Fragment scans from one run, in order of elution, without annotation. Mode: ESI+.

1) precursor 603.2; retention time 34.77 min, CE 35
323.0 <100>
585.2 <40>
411.2 <23>
586.3 <16>
557.3 <11>
497.1 <6>
295.0 <4>
277.1 <3>

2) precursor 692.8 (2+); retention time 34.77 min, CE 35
858.3 <100>
527.2 <47>
509.3 <27>
544.2 <26>
841.3 <26>
619.3 <25>
1138.4 <21>
1237.5 <11>
491.2 <11>
957.3 <9>
615.3 <7>
770.4 <6>
1028.3 <5>
711.3 <5>
656.2 <5>
729.3 <5>
805.5 <4>
823.4 <4>
610.3 <4>
410.2 <3>
247.1 <3>
840.6 <3>

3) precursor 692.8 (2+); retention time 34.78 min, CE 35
858.3 <100>
527.2 <51>
841.3 <30>
619.3 <28>
509.2 <27>
1138.4 <26>
544.3 <26>
491.2 <14>
1237.4 <11>
859.2 <10>
957.4 <9>
615.3 <9>
729.3 <7>
770.3 <6>
610.5 <6>
1028.3 <6>
1139.5 <5>
824.4 <5>
656.3 <4>
1009.5 <4>
247.1 <4>
711.3 <4>

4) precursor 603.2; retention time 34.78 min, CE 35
587.2 <100>
324.1 <96>
325.1 <94>
323.1 <78>
588.3 <36>
586.3 <33>
413.3 <32>
412.2 <27>
559.3 <21>
411.2 <16>
558.4 <12>
499.1 <10>
296.0 <6>
295.0 <4>
498.0 <4>
585.3 <4>
297.0 <3>
570.3 <3>
278.0 <3>
277.0 <3>
279.1 <2>

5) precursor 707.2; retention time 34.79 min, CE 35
515.1 <100>
689.2 <57>
442.2 <50>
323.2 <23>
688.3 <20>
341.0 <18>
514.1 <17>
626.4 <17>
675.5 <12>
497.2 <11>
469.2 <10>
487.1 <10>
295.0 <8>
625.3 <8>
265.1 <8>
663.4 <8>
545.3 <8>
588.1 <7>
300.1 <7>
383.2 <7>
377.1 <7>
697.6 <7>

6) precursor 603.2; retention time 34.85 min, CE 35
323.1 <100>
585.2 <40>
411.2 <25>
586.2 <16>
557.2 <12>
497.1 <6>
295.1 <5>
277.1 <2>

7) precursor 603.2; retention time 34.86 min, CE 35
324.0 <100>
323.1 <81>
586.2 <70>
412.2 <27>
587.2 <24>
411.2 <17>
558.3 <14>
585.4 <11>
498.0 <7>
557.5 <5>
295.0 <4>
296.0 <4>
497.2 <3>
278.0 <3>

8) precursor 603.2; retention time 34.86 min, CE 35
324.1 <100>
323.1 <75>
587.2 <72>
325.1 <58>
586.2 <49>
412.2 <34>
588.3 <25>
413.3 <21>
559.4 <16>
558.3 <15>
411.2 <15>
499.2 <8>
498.2 <6>
585.6 <5>
295.0 <3>
296.1 <3>
297.1 <3>
497.4 <3>
557.5 <2>
278.0 <2>
569.3 <2>

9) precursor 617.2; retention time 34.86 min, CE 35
425.2 <100>
309.2 <29>
408.1 <21>
599.1 <10>
600.3 <5>

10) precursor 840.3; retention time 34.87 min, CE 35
822.3 <100>
804.4 <7>
794.4 <5>

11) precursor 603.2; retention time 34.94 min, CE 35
323.1 <100>
585.2 <42>
411.1 <26>
586.3 <18>
557.2 <12>
497.1 <6>
295.1 <5>
277.1 <3>

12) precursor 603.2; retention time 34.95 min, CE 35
323.1 <100>
324.1 <90>
586.2 <66>
412.3 <28>
585.3 <27>
411.2 <25>
587.2 <24>
558.3 <15>
498.0 <11>
557.3 <6>
295.1 <5>
497.1 <5>
296.1 <3>
277.1 <2>
306.1 <2>
278.0 <2>
569.3 <2>
429.2 <2>

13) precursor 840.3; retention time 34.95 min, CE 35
822.3 <100>
804.3 <8>
794.4 <5>

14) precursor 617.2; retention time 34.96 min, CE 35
425.2 <100>
309.1 <32>
408.2 <22>
599.2 <10>
600.2 <6>
327.1 <2>

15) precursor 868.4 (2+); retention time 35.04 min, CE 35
1220.4 <100>
516.3 <29>
1149.6 <18>
794.7 <15>
1045.2 <14>
1409.6 <13>
587.3 <8>
1388.6 <8>
1459.8 <7>
1241.5 <6>
1588.6 <5>
691.4 <4>
1202.5 <4>
850.5 <3>
369.3 <3>
1148.9 <3>
1459.1 <3>
1078.3 <3>
740.7 <2>
498.2 <2>

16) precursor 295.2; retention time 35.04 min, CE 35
207.0 <100>
278.1 <66>
236.2 <22>
182.1 <10>
113.9 <8>
115.0 <4>
89.0 <2>

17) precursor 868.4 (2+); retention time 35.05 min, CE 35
1220.4 <100>
516.3 <54>
1149.4 <29>
794.8 <20>
587.3 <19>
1459.5 <13>
1409.6 <9>
1045.2 <9>
1241.4 <9>
691.3 <9>
1202.5 <9>
1388.3 <8>
369.2 <5>
730.2 <4>
495.3 <4>
1078.4 <3>
327.1 <3>
658.3 <3>
1221.5 <3>
1588.6 <2>
949.3 <2>
1262.4 <2>

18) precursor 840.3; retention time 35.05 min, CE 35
822.3 <100>
804.3 <8>
794.4 <4>

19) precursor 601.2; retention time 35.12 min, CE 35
583.3 <100>
409.1 <73>
513.2 <60>
321.1 <47>
555.3 <27>
392.1 <6>
584.3 <3>
520.2 <3>
427.0 <3>
339.1 <2>
391.4 <2>

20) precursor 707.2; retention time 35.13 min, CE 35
515.2 <100>
689.2 <71>
295.0 <45>
626.1 <29>
688.1 <27>
486.7 <24>
676.9 <20>
643.4 <16>
469.0 <16>
601.8 <13>
662.5 <11>
629.8 <11>
623.8 <11>
685.3 <10>
498.1 <9>
570.9 <9>
668.1 <9>
533.0 <9>
313.3 <9>
545.8 <9>
544.2 <9>
399.2 <8>

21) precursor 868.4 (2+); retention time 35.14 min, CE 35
1220.5 <100>
516.3 <42>
1149.4 <26>
1409.6 <21>
794.7 <16>
1459.6 <15>
1045.2 <12>
1388.6 <12>
1241.4 <10>
1078.5 <9>
587.2 <8>
1009.6 <6>
495.2 <4>
674.4 <4>
911.5 <4>
691.3 <4>
772.4 <3>
677.1 <3>
1040.6 <2>
849.9 <2>
610.3 <2>
1202.6 <2>

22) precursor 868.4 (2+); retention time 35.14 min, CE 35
1220.4 <100>
516.2 <54>
1149.4 <28>
587.3 <17>
794.7 <16>
1241.4 <13>
1409.6 <11>
1459.4 <11>
1388.5 <10>
1045.4 <9>
691.2 <8>
1202.5 <8>
1221.4 <8>
730.3 <6>
495.3 <5>
1078.4 <4>
1588.5 <3>
369.3 <3>
787.2 <3>
658.3 <3>
949.3 <3>
850.2 <2>

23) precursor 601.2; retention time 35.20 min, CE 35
583.2 <100>
409.2 <70>
513.1 <58>
321.1 <51>
555.2 <26>
584.3 <6>
391.1 <4>
392.2 <3>

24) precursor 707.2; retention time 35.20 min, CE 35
515.0 <100>
295.1 <83>
689.2 <70>
688.3 <43>
514.1 <40>
625.3 <33>
638.2 <30>
697.8 <27>
323.1 <27>
341.0 <25>
665.4 <24>
545.3 <18>
486.9 <14>
681.0 <14>
670.9 <14>
569.1 <13>
692.0 <13>
662.3 <12>
556.7 <12>
527.3 <11>
695.8 <11>
612.3 <10>

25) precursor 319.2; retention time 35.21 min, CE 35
277.1 <100>
284.1 <73>
302.0 <19>
301.1 <17>
259.1 <2>

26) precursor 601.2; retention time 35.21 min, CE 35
584.2 <100>
514.2 <43>
410.2 <38>
556.3 <26>
321.0 <24>
322.1 <22>
409.1 <21>
513.1 <16>
583.2 <15>
555.3 <7>
585.4 <7>
593.1 <5>
392.2 <5>
505.9 <4>
538.1 <3>
558.0 <2>

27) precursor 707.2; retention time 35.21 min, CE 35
690.3 <100>
400.2 <45>
699.4 <43>
557.7 <42>
498.2 <39>
689.4 <34>
515.2 <32>
627.6 <30>
625.9 <30>
592.5 <29>
586.0 <28>
611.4 <28>
594.6 <27>
653.5 <26>
654.9 <26>
474.4 <25>
672.4 <23>
455.2 <22>
471.9 <21>
638.7 <21>
462.2 <20>
546.2 <20>

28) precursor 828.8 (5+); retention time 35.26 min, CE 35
1007.8 <100>
976.1 <90>
806.2 <30>
1007.1 <28>
1003.4 <27>
975.1 <25>
947.0 <19>
979.1 <17>
971.7 <16>
1262.4 <14>
1002.8 <14>
802.7 <11>
998.7 <8>
1004.2 <7>
999.4 <6>
979.8 <5>
971.1 <5>
1256.5 <5>
799.2 <5>
943.2 <5>
996.5 <4>
1011.5 <4>

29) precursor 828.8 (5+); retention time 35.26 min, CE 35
1007.7 <100>
975.8 <61>
976.5 <49>
806.3 <47>
1008.3 <42>
1003.3 <33>
1007.1 <32>
971.6 <29>
947.3 <27>
979.4 <20>
1262.3 <16>
1004.1 <13>
942.5 <12>
975.1 <11>
1002.6 <10>
999.2 <9>
1000.4 <9>
1263.2 <9>
802.5 <8>
803.3 <8>
972.3 <7>
967.5 <7>

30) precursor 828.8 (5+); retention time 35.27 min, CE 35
976.0 <100>
1007.3 <76>
1008.0 <76>
1003.1 <45>
806.2 <36>
971.5 <29>
947.1 <28>
1262.7 <22>
802.8 <12>
979.4 <12>
974.7 <12>
978.8 <10>
1011.7 <9>
1000.7 <8>
800.7 <8>
975.4 <8>
970.7 <8>
1261.9 <7>
998.8 <7>
1305.0 <6>
972.5 <6>
809.8 <5>

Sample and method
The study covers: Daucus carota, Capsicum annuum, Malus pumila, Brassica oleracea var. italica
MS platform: LTQ-FT (Thermo Fisher Scientific)
Run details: organism: Solanum melongena; tissue: fruit; isolate: KDRI2022_SE62_KP006
Dataset: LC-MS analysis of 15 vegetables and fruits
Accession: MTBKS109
